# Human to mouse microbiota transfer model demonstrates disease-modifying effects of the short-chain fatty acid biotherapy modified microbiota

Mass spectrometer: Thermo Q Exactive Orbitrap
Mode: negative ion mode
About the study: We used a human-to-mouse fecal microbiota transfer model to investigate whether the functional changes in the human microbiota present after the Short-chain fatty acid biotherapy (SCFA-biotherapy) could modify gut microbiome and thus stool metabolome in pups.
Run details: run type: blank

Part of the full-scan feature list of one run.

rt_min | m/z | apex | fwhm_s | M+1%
13.43 | 116.928 | 1.1e5 | 8 | -
13.43 | 652.784 | 1.0e5 | 22 | -
13.43 | 936.681 | 7.9e4 | 25 | -
13.43 | 694.760 | 6.4e4 | 19 | -
13.43 | 928.689 | 5.8e4 | 8 | -
13.43 | 223.798 | 5.2e4 | 148 | -
13.43 | 694.808 | 4.9e4 | 18 | -
13.43 | 549.817 | 3.7e4 | 19 | -
13.44 | 777.738 | 6.6e4 | 16 | -
13.44 | 673.764 | 3.9e4 | 8 | -
13.46 | 100.979 | 1.2e5 | 20 | -
13.46 | 463.848 | 5.3e4 | 26 | -
13.46 | 792.241 | 3.9e4 | 7 | -
13.48 | 822.723 | 6.8e4 | 12 | -
13.48 | 557.306 | 6.5e4 | 6 | -
13.48 | 886.720 | 6.4e4 | 14 | -
13.48 | 799.726 | 6.1e4 | 50 | -
13.48 | 221.082 | 5.6e4 | 24 | -
13.48 | 958.677 | 5.3e4 | 8 | -
13.48 | 826.724 | 4.5e4 | 25 | -
13.48 | 630.784 | 4.2e4 | 8 | -
13.49 | 662.769 | 1.2e5 | 58 | -
13.49 | 800.727 | 6.5e4 | 10 | -
13.49 | 789.399 | 6.4e4 | 10 | -
13.49 | 666.278 | 4.5e4 | 9 | -
13.49 | 347.907 | 4.0e4 | 12 | -
13.49 | 228.969 | 3.6e4 | 6 | -
13.49 | 737.416 | 3.4e4 | 12 | -
13.51 | 355.872 | 1.2e5 | 51 | -
13.51 | 100.972 | 1.1e5 | 8 | -
13.51 | 758.753 | 9.5e4 | 9 | -
13.51 | 752.750 | 5.1e4 | 12 | -
13.51 | 732.089 | 4.5e4 | 5 | -
13.51 | 197.045 | 4.3e4 | 9 | -
13.51 | 121.041 | 4.1e4 | 19 | -
13.51 | 122.951 | 3.8e4 | 6 | -
13.51 | 524.866 | 3.7e4 | 17 | -
13.51 | 188.967 | 3.4e4 | 8 | -
13.52 | 905.690 | 7.0e4 | 33 | -
13.52 | 671.773 | 6.7e4 | 52 | -
13.52 | 443.852 | 5.4e4 | 45 | -
13.52 | 238.108 | 3.4e4 | 13 | -
13.54 | 126.905 | 6.7e4 | 24 | -
13.54 | 410.866 | 6.7e4 | 53 | -
13.54 | 705.795 | 5.0e4 | 22 | -
13.54 | 290.029 | 4.3e4 | 9 | -
13.54 | 160.936 | 3.9e4 | 20 | -
13.55 | 818.706 | 7.2e4 | 45 | -
13.55 | 709.423 | 5.9e4 | 13 | -
13.55 | 144.963 | 5.8e4 | 9 | -
13.55 | 312.393 | 4.5e4 | 9 | -
13.55 | 796.717 | 4.1e4 | 8 | -
13.57 | 228.205 | 6.3e4 | 54 | -
13.57 | 120.949 | 3.9e4 | 11 | -
13.57 | 473.310 | 3.6e4 | 4 | -
13.57 | 227.916 | 3.5e4 | 9 | -
13.59 | 715.751 | 1.4e5 | 86 | -
13.59 | 744.742 | 5.9e4 | 25 | -
13.59 | 144.987 | 5.6e4 | 28 | -
13.59 | 428.858 | 5.0e4 | 8 | -
13.59 | 463.349 | 4.6e4 | 21 | -
13.59 | 418.356 | 4.3e4 | 23 | -
13.59 | 330.912 | 3.7e4 | 18 | -
13.59 | 135.031 | 3.5e4 | 7 | -
13.60 | 939.690 | 5.0e4 | 13 | -
13.60 | 159.066 | 4.3e4 | 12 | -
13.60 | 871.691 | 4.1e4 | 9 | -
13.60 | 164.964 | 4.0e4 | 9 | -
13.62 | 840.696 | 7.6e4 | 38 | -
13.62 | 516.829 | 3.9e4 | 6 | -
13.62 | 860.693 | 3.9e4 | 22 | -
13.62 | 620.781 | 3.8e4 | 9 | -
13.62 | 156.066 | 3.7e4 | 11 | -
13.62 | 261.137 | 3.7e4 | 8 | -
13.62 | 284.407 | 3.6e4 | 9 | -
13.62 | 119.050 | 3.4e4 | 9 | -
13.63 | 193.071 | 6.7e4 | 14 | -
13.63 | 580.313 | 3.7e4 | 9 | -
13.65 | 100.979 | 1.0e5 | 20 | -
13.65 | 682.766 | 1.0e5 | 66 | -
13.65 | 640.780 | 7.9e4 | 73 | -
13.65 | 780.741 | 6.5e4 | 18 | -
13.65 | 441.863 | 4.0e4 | 20 | -
13.66 | 100.999 | 8.3e4 | 8 | -
13.66 | 357.385 | 7.7e4 | 70 | -
13.66 | 928.684 | 5.0e4 | 9 | -
13.66 | 197.938 | 4.5e4 | 21 | -
13.66 | 714.474 | 4.2e4 | 25 | -
13.66 | 504.324 | 3.8e4 | 20 | -
13.66 | 122.953 | 3.7e4 | 7 | -
13.68 | 810.721 | 8.0e4 | 67 | -
13.68 | 749.751 | 6.5e4 | 15 | -
13.68 | 902.681 | 4.9e4 | 10 | -
13.68 | 734.735 | 4.2e4 | 11 | -
13.70 | 758.748 | 6.4e4 | 21 | -
13.70 | 754.731 | 6.1e4 | 29 | -
13.70 | 365.872 | 4.1e4 | 14 | -
13.70 | 87.009 | 3.9e4 | 14 | -
13.70 | 673.764 | 3.9e4 | 12 | -
13.70 | 599.293 | 3.6e4 | 14 | -
13.70 | 932.679 | 3.4e4 | 9 | -
13.71 | 659.760 | 5.6e4 | 52 | -
13.71 | 838.705 | 5.1e4 | 21 | -
13.71 | 891.687 | 5.1e4 | 27 | -
13.71 | 473.310 | 4.5e4 | 12 | -
13.71 | 652.274 | 4.3e4 | 6 | -
13.71 | 440.345 | 4.0e4 | 9 | -
13.73 | 629.785 | 1.1e5 | 56 | -
13.73 | 618.790 | 6.8e4 | 35 | -
13.73 | 646.778 | 4.3e4 | 8 | -
13.73 | 463.848 | 4.3e4 | 17 | -
13.73 | 140.072 | 3.6e4 | 8 | -
13.74 | 292.911 | 1.1e5 | 76 | -
13.74 | 100.974 | 8.7e4 | 12 | -
13.74 | 410.367 | 6.8e4 | 50 | -
13.74 | 557.810 | 6.5e4 | 23 | -
13.74 | 827.711 | 4.2e4 | 7 | -
13.74 | 763.399 | 3.9e4 | 18 | -
13.74 | 87.045 | 3.5e4 | 109 | -
13.76 | 924.670 | 8.9e4 | 58 | -
13.76 | 261.137 | 4.1e4 | 7 | -
13.77 | 743.736 | 4.8e4 | 31 | -
13.79 | 337.389 | 8.2e4 | 58 | -
13.79 | 565.803 | 7.6e4 | 39 | -
13.79 | 522.805 | 7.4e4 | 92 | -
13.79 | 757.736 | 7.2e4 | 12 | -
13.79 | 777.735 | 6.0e4 | 23 | -
13.79 | 796.720 | 4.9e4 | 11 | -
13.79 | 141.019 | 3.8e4 | 21 | -
13.81 | 842.713 | 5.4e4 | 40 | -
13.81 | 630.787 | 5.1e4 | 15 | -
13.81 | 736.748 | 4.6e4 | 8 | -
13.81 | 740.731 | 3.4e4 | 10 | -
13.82 | 712.742 | 9.2e4 | 46 | -
13.82 | 443.353 | 6.1e4 | 63 | -
13.82 | 481.839 | 6.0e4 | 41 | -
13.82 | 418.356 | 5.4e4 | 25 | -
13.84 | 251.920 | 4.5e4 | 42 | -
13.84 | 656.752 | 3.8e4 | 6 | -
13.84 | 620.782 | 3.6e4 | 8 | -
13.85 | 598.791 | 9.2e4 | 54 | -
13.85 | 524.830 | 9.0e4 | 61 | -
13.85 | 119.035 | 4.0e4 | 109 | -
13.85 | 726.743 | 3.4e4 | 9 | -
13.87 | 398.360 | 5.5e4 | 48 | -
13.87 | 858.702 | 5.4e4 | 19 | -
13.87 | 617.775 | 4.3e4 | 13 | -
13.88 | 398.868 | 6.0e4 | 29 | -
13.88 | 646.773 | 5.0e4 | 10 | -
13.88 | 221.082 | 4.2e4 | 92 | -
13.88 | 346.388 | 3.6e4 | 11 | -
13.90 | 704.756 | 8.9e4 | 14 | -
13.90 | 251.421 | 5.7e4 | 61 | -
13.90 | 463.349 | 4.1e4 | 24 | -
13.92 | 573.793 | 7.7e4 | 49 | -
13.92 | 458.827 | 7.7e4 | 84 | -
13.92 | 765.726 | 5.3e4 | 39 | -
13.93 | 693.763 | 9.4e4 | 59 | -
13.93 | 626.777 | 6.6e4 | 19 | -
13.93 | 796.715 | 5.1e4 | 22 | -
13.93 | 376.881 | 4.0e4 | 10 | -
13.95 | 545.809 | 1.2e5 | 52 | -
13.95 | 365.374 | 6.0e4 | 46 | -
13.95 | 144.963 | 3.8e4 | 7 | -
13.96 | 439.844 | 1.3e5 | 54 | -
13.96 | 100.979 | 8.9e4 | 36 | -
13.96 | 100.997 | 8.7e4 | 21 | -
13.96 | 337.888 | 7.3e4 | 67 | -
13.96 | 648.765 | 6.6e4 | 28 | -
13.96 | 345.378 | 6.2e4 | 67 | -
13.96 | 428.856 | 4.1e4 | 15 | -
13.96 | 694.756 | 3.8e4 | 11 | -
13.98 | 628.769 | 6.7e4 | 81 | -
13.98 | 100.980 | 6.2e4 | 8 | -
13.98 | 292.397 | 4.4e4 | 45 | -
13.98 | 504.324 | 3.8e4 | 10 | -
13.99 | 489.818 | 6.7e4 | 41 | -
13.99 | 365.883 | 5.4e4 | 10 | -
14.01 | 546.309 | 4.5e4 | 34 | -
14.01 | 156.066 | 4.3e4 | 41 | -
14.01 | 334.381 | 4.3e4 | 38 | -
14.03 | 304.403 | 8.1e4 | 28 | -
14.03 | 513.822 | 4.8e4 | 27 | -
14.03 | 419.867 | 4.6e4 | 31 | -
14.03 | 752.737 | 4.4e4 | 24 | -
14.03 | 740.728 | 4.0e4 | 5 | -
14.04 | 398.869 | 7.1e4 | 21 | -
14.04 | 501.821 | 5.7e4 | 47 | -
14.04 | 646.771 | 4.8e4 | 10 | -
14.04 | 460.341 | 4.3e4 | 39 | -
14.04 | 714.748 | 3.8e4 | 13 | -
14.07 | 553.796 | 8.8e4 | 32 | -
14.07 | 540.807 | 7.0e4 | 75 | -
14.07 | 181.072 | 6.4e4 | 18 | -
14.07 | 420.865 | 3.6e4 | 19 | -
14.09 | 459.839 | 1.4e5 | 49 | -
14.09 | 562.795 | 8.1e4 | 46 | -
14.09 | 584.790 | 7.7e4 | 32 | -
14.09 | 595.782 | 6.7e4 | 25 | -
14.09 | 534.813 | 6.4e4 | 28 | -
14.09 | 679.759 | 5.9e4 | 44 | -
14.09 | 774.725 | 5.3e4 | 30 | -
14.09 | 816.707 | 3.8e4 | 9 | -
14.09 | 342.881 | 3.7e4 | 9 | -
14.09 | 127.040 | 3.3e4 | 9 | -
14.11 | 372.858 | 8.6e4 | 83 | -
14.11 | 504.829 | 4.8e4 | 35 | -
14.11 | 599.290 | 4.7e4 | 15 | -
14.11 | 325.890 | 4.3e4 | 9 | -
14.11 | 743.734 | 4.3e4 | 21 | -
14.11 | 497.806 | 3.7e4 | 10 | -
14.11 | 313.903 | 3.3e4 | 64 | -
14.12 | 512.821 | 1.2e5 | 33 | -
14.12 | 690.753 | 7.0e4 | 45 | -
14.12 | 852.698 | 4.3e4 | 12 | -
14.12 | 230.936 | 3.5e4 | 9 | -
14.14 | 258.909 | 1.4e5 | 77 | -
14.14 | 239.930 | 1.2e5 | 68 | -
14.14 | 542.799 | 7.2e4 | 42 | -
14.14 | 531.807 | 6.7e4 | 46 | -
14.14 | 509.813 | 6.3e4 | 34 | -
14.14 | 451.848 | 6.2e4 | 60 | -
14.14 | 301.395 | 4.4e4 | 68 | -
14.14 | 676.748 | 4.4e4 | 18 | -
14.14 | 807.708 | 4.3e4 | 8 | -
14.14 | 460.839 | 3.8e4 | 28 | -
14.15 | 345.888 | 6.8e4 | 42 | -
14.15 | 701.746 | 4.8e4 | 42 | -
14.15 | 197.938 | 4.1e4 | 39 | -
14.15 | 125.035 | 3.5e4 | 23 | -
14.15 | 140.035 | 3.4e4 | 5 | -
14.17 | 520.810 | 9.5e4 | 53 | -
14.17 | 405.845 | 7.0e4 | 42 | -
14.17 | 564.791 | 5.5e4 | 53 | -
14.17 | 637.771 | 4.6e4 | 44 | -
14.17 | 493.327 | 4.3e4 | 22 | 81
14.17 | 365.374 | 4.2e4 | 18 | -
14.17 | 643.783 | 3.8e4 | 4 | -
14.18 | 378.872 | 6.2e4 | 41 | -
14.18 | 395.862 | 4.8e4 | 20 | -
14.18 | 554.803 | 4.5e4 | 21 | -
14.18 | 440.345 | 4.1e4 | 30 | -
14.20 | 352.863 | 1.4e5 | 88 | -
14.20 | 456.832 | 1.3e5 | 63 | -
14.20 | 668.764 | 5.9e4 | 50 | -
14.20 | 468.826 | 3.5e4 | 22 | -
14.22 | 212.835 | 3.3e4 | 26 | -
14.23 | 312.392 | 4.1e4 | 20 | -
14.25 | 414.846 | 1.4e5 | 68 | -
14.25 | 373.874 | 5.2e4 | 21 | -
14.25 | 511.809 | 4.4e4 | 33 | -
14.25 | 334.879 | 4.2e4 | 11 | -
14.26 | 383.853 | 6.1e4 | 51 | -
14.26 | 550.787 | 5.2e4 | 28 | -
14.26 | 100.992 | 4.2e4 | 15 | -
14.26 | 387.363 | 3.5e4 | 35 | -
14.28 | 248.927 | 7.2e4 | 67 | -
14.28 | 425.842 | 6.5e4 | 82 | -
14.28 | 517.802 | 4.9e4 | 17 | -
14.28 | 100.997 | 4.5e4 | 16 | -
14.30 | 467.828 | 9.8e4 | 56 | -
14.30 | 497.806 | 4.9e4 | 22 | -
14.30 | 320.894 | 4.7e4 | 26 | -
14.30 | 354.874 | 4.7e4 | 30 | -
14.30 | 171.066 | 3.5e4 | 58 | -
14.30 | 330.912 | 3.3e4 | 68 | -
14.31 | 447.832 | 1.1e5 | 46 | -
14.31 | 504.830 | 3.8e4 | 11 | -
14.31 | 342.880 | 3.6e4 | 26 | -
14.31 | 698.740 | 3.4e4 | 9 | -
14.33 | 283.906 | 1.2e5 | 72 | -
14.33 | 354.377 | 6.0e4 | 42 | -
14.34 | 403.849 | 7.8e4 | 47 | -
14.34 | 528.798 | 4.0e4 | 29 | -
14.34 | 570.784 | 3.6e4 | 36 | -
14.36 | 448.842 | 4.8e4 | 45 | -
14.36 | 121.041 | 3.5e4 | 135 | -
14.38 | 368.869 | 8.0e4 | 97 | -
14.38 | 623.765 | 4.9e4 | 50 | -
14.39 | 259.919 | 5.5e4 | 32 | -
14.39 | 423.847 | 5.0e4 | 30 | -
14.39 | 194.930 | 4.8e4 | 67 | -
14.41 | 301.893 | 4.9e4 | 59 | -
14.42 | 100.978 | 5.1e4 | 31 | -
14.44 | 280.006 | 6.0e4 | 18 | -
14.44 | 248.911 | 4.1e4 | 68 | -
14.45 | 248.413 | 4.3e4 | 52 | -
14.45 | 362.875 | 3.3e4 | 39 | -
14.47 | 312.900 | 1.2e5 | 76 | -
14.49 | 208.039 | 3.7e4 | 19 | -
14.49 | 309.893 | 3.5e4 | 19 | -
14.49 | 357.424 | 3.4e4 | 11 | -
14.49 | 144.970 | 3.3e4 | 18 | -
14.50 | 370.864 | 5.1e4 | 52 | -
14.50 | 646.766 | 3.7e4 | 27 | -
14.52 | 531.254 | 8.0e4 | 93 | 34
14.52 | 163.054 | 6.3e4 | 17 | -
14.52 | 207.043 | 6.0e4 | 17 | -
14.52 | 385.970 | 3.9e4 | 17 | -
14.53 | 174.954 | 5.7e4 | 107 | -
14.53 | 214.833 | 3.8e4 | 112 | -
14.55 | 346.876 | 6.6e4 | 66 | -
14.57 | 289.902 | 6.0e4 | 62 | -
14.57 | 302.056 | 4.6e4 | 33 | -
14.57 | 395.860 | 4.5e4 | 11 | -
14.60 | 100.996 | 4.1e4 | 21 | -
14.61 | 280.899 | 5.6e4 | 11 | -
14.61 | 167.932 | 5.2e4 | 89 | -
14.61 | 444.824 | 4.0e4 | 27 | -
14.61 | 110.025 | 3.3e4 | 86 | -
14.63 | 323.035 | 1.0e5 | 38 | -
14.63 | 142.917 | 1.0e5 | 126 | -
14.63 | 206.938 | 5.9e4 | 109 | -
14.65 | 330.871 | 7.3e4 | 73 | -
14.65 | 537.286 | 3.7e4 | 58 | -
14.65 | 118.942 | 3.3e4 | 126 | -
14.66 | 478.826 | 5.8e4 | 64 | -
14.66 | 322.863 | 4.6e4 | 63 | -
14.66 | 185.056 | 3.5e4 | 24 | -
14.66 | 296.873 | 3.5e4 | 11 | -
14.68 | 412.849 | 6.5e4 | 41 | -
14.68 | 453.825 | 3.4e4 | 44 | -
14.69 | 227.916 | 1.4e5 | 73 | -
14.69 | 150.525 | 6.8e4 | 36 | -
14.69 | 303.049 | 5.5e4 | 15 | -
14.69 | 178.815 | 5.1e4 | 93 | -
14.71 | 94.970 | 3.5e4 | 41 | -
14.73 | 151.021 | 6.5e4 | 38 | -
14.73 | 395.859 | 4.0e4 | 6 | -
14.74 | 267.908 | 5.1e4 | 60 | -
14.74 | 238.948 | 3.3e4 | 66 | -
14.76 | 140.919 | 1.1e5 | 119 | -
14.76 | 188.954 | 7.3e4 | 79 | -
14.76 | 100.992 | 3.7e4 | 29 | -
14.79 | 539.792 | 4.2e4 | 32 | -
14.81 | 256.911 | 3.8e4 | 56 | -
14.82 | 235.904 | 1.4e5 | 64 | -
14.82 | 320.896 | 3.7e4 | 15 | -
14.84 | 288.156 | 5.4e4 | 123 | -
14.84 | 122.907 | 4.8e4 | 13 | -
14.85 | 134.049 | 7.3e4 | 17 | -
14.85 | 154.063 | 3.4e4 | 37 | -
14.87 | 214.034 | 6.5e4 | 17 | -
14.87 | 235.953 | 6.3e4 | 75 | -
14.88 | 143.071 | 4.5e4 | 170 | -
14.88 | 208.017 | 3.8e4 | 12 | -
14.88 | 151.056 | 3.7e4 | 39 | -
14.90 | 533.253 | 7.3e4 | 78 | 38
14.90 | 100.997 | 4.5e4 | 9 | -
14.90 | 199.134 | 3.7e4 | 123 | -
14.90 | 94.991 | 3.5e4 | 22 | -
14.95 | 165.040 | 3.3e4 | 7 | -
14.95 | 190.051 | 3.3e4 | 85 | -
14.96 | 154.947 | 6.9e4 | 94 | -
14.96 | 600.761 | 4.8e4 | 75 | -
14.96 | 173.957 | 4.2e4 | 95 | -
15.00 | 208.934 | 6.1e4 | 73 | -
15.00 | 494.798 | 5.4e4 | 89 | -
15.00 | 198.955 | 3.9e4 | 105 | -
15.01 | 202.918 | 5.8e4 | 64 | -
15.01 | 342.368 | 3.6e4 | 63 | -
15.03 | 174.054 | 1.1e5 | 14 | -
15.03 | 535.288 | 5.8e4 | 68 | -
15.03 | 464.819 | 4.9e4 | 78 | -
15.03 | 455.819 | 4.8e4 | 32 | -
15.04 | 622.752 | 6.5e4 | 33 | -
15.06 | 338.859 | 6.8e4 | 22 | -
15.06 | 214.047 | 3.5e4 | 15 | -
15.08 | 297.886 | 6.7e4 | 28 | -
15.08 | 299.882 | 6.5e4 | 52 | -
15.08 | 472.805 | 6.5e4 | 42 | -
15.08 | 411.838 | 5.7e4 | 71 | -
15.08 | 111.020 | 3.3e4 | 120 | -
15.08 | 356.884 | 3.3e4 | 10 | -
15.09 | 151.069 | 9.6e4 | 14 | -
15.09 | 475.814 | 4.2e4 | 78 | -
15.09 | 134.062 | 3.9e4 | 14 | -
15.11 | 428.824 | 6.7e4 | 65 | -
15.11 | 280.905 | 6.6e4 | 85 | -
15.11 | 151.076 | 4.2e4 | 21 | -
15.12 | 349.854 | 1.0e5 | 55 | -
15.12 | 256.890 | 7.6e4 | 69 | -
15.12 | 305.873 | 6.1e4 | 36 | -
15.12 | 358.856 | 6.1e4 | 72 | -
15.12 | 508.802 | 5.1e4 | 72 | -
15.14 | 362.852 | 5.0e4 | 46 | -
15.14 | 528.796 | 4.0e4 | 19 | -
15.16 | 422.833 | 6.9e4 | 54 | -
15.16 | 309.879 | 3.3e4 | 29 | -
15.17 | 264.900 | 6.2e4 | 56 | -
15.17 | 556.779 | 4.0e4 | 50 | -
15.17 | 252.891 | 3.7e4 | 51 | -
15.17 | 486.809 | 3.6e4 | 28 | -
15.17 | 309.382 | 3.5e4 | 10 | -
15.19 | 402.837 | 9.1e4 | 35 | -
15.19 | 391.841 | 6.2e4 | 53 | -
15.19 | 419.825 | 5.6e4 | 32 | -
15.19 | 164.939 | 5.0e4 | 93 | -
15.19 | 285.878 | 4.3e4 | 69 | -
15.19 | 514.790 | 3.4e4 | 14 | -
